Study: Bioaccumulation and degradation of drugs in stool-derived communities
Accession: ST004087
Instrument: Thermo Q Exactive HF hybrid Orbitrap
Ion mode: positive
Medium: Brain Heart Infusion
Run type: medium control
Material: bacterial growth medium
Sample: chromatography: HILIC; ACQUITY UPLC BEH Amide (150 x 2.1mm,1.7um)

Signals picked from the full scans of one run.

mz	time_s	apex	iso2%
196.133	42	1.1e6	-
232.097	42	7.4e5	-
227.175	42	5.1e5	-
131.070	42	3.6e5	-
305.022	42	3.4e5	-
366.212	42	3.1e5	-
218.118	42	2.8e5	-
209.092	42	2.7e5	-
306.191	42	2.6e5	-
218.981	42	2.5e5	-
332.033	42	2.2e5	-
225.112	42	2.2e5	-
423.974	42	2.2e5	-
155.107	42	2.2e5	-
294.134	42	2.1e5	-
298.140	42	2.0e5	-
239.111	42	2.0e5	-
251.047	42	1.9e5	-
228.160	42	1.9e5	-
196.061	42	2.0e6	-
266.033	42	1.5e6	-
165.066	42	1.4e6	-
75.056	42	1.2e6	-
223.118	42	1.0e6	-
155.070	42	7.4e5	-
191.070	42	7.2e5	-
236.092	42	6.8e5	-
237.061	42	6.8e5	-
222.076	42	5.3e5	-
243.002	42	4.9e5	-
144.066	42	4.4e5	-
218.139	42	3.7e5	-
360.166	42	3.7e5	-
241.107	42	3.5e5	-
258.134	42	3.3e5	-
266.124	42	3.3e5	-
134.081	42	3.0e5	-
423.941	42	2.9e5	-
229.144	42	2.6e5	-
229.107	42	2.6e5	-
246.170	42	2.4e5	-
208.060	42	2.4e5	-
256.154	42	2.3e5	-
255.098	42	2.0e5	-
272.150	42	1.8e5	-
144.975	42	1.8e5	-
121.029	43	1.9e6	-
319.038	43	1.5e6	19
92.037	43	4.0e5	-
247.154	43	3.4e5	-
239.995	43	3.3e5	-
149.063	43	3.1e5	-
242.139	43	2.2e5	-
280.012	43	2.2e5	-
223.060	43	2.2e5	-
213.113	43	1.9e5	-
169.086	43	1.8e5	-
90.507	43	1.7e5	-
208.145	43	3.0e5	-
116.144	43	1.4e6	-
155.082	43	6.7e5	-
171.993	43	6.5e5	-
130.967	43	6.0e5	-
127.076	43	2.3e5	-
276.144	43	2.1e5	-
123.965	43	2.1e5	-
167.101	43	2.0e5	-
267.106	43	1.8e5	-
241.027	44	2.1e6	-
291.155	44	1.4e6	-
168.102	44	1.3e6	-
69.034	44	6.6e5	-
324.075	44	6.1e5	-
191.139	44	5.5e5	-
87.057	44	5.4e5	-
240.123	44	5.1e5	-
240.144	44	4.5e5	-
179.074	44	4.1e5	-
147.078	44	4.0e5	-
182.129	44	3.9e5	-
127.087	44	3.6e5	-
201.112	44	3.1e5	-
205.086	44	3.0e5	-
243.028	44	2.7e5	-
165.091	44	2.6e5	-
278.011	44	2.6e5	-
287.149	44	2.5e5	-
238.119	44	2.4e5	-
115.076	44	2.2e5	-
61.048	44	1.7e5	-
221.985	44	8.6e5	-
228.196	44	6.8e5	-
99.044	44	4.4e5	-
224.139	44	4.2e5	-
342.968	44	3.2e5	-
304.176	44	2.9e5	-
276.123	44	2.6e5	-
199.181	44	2.1e5	-
212.092	45	2.4e6	-
186.113	45	1.3e6	-
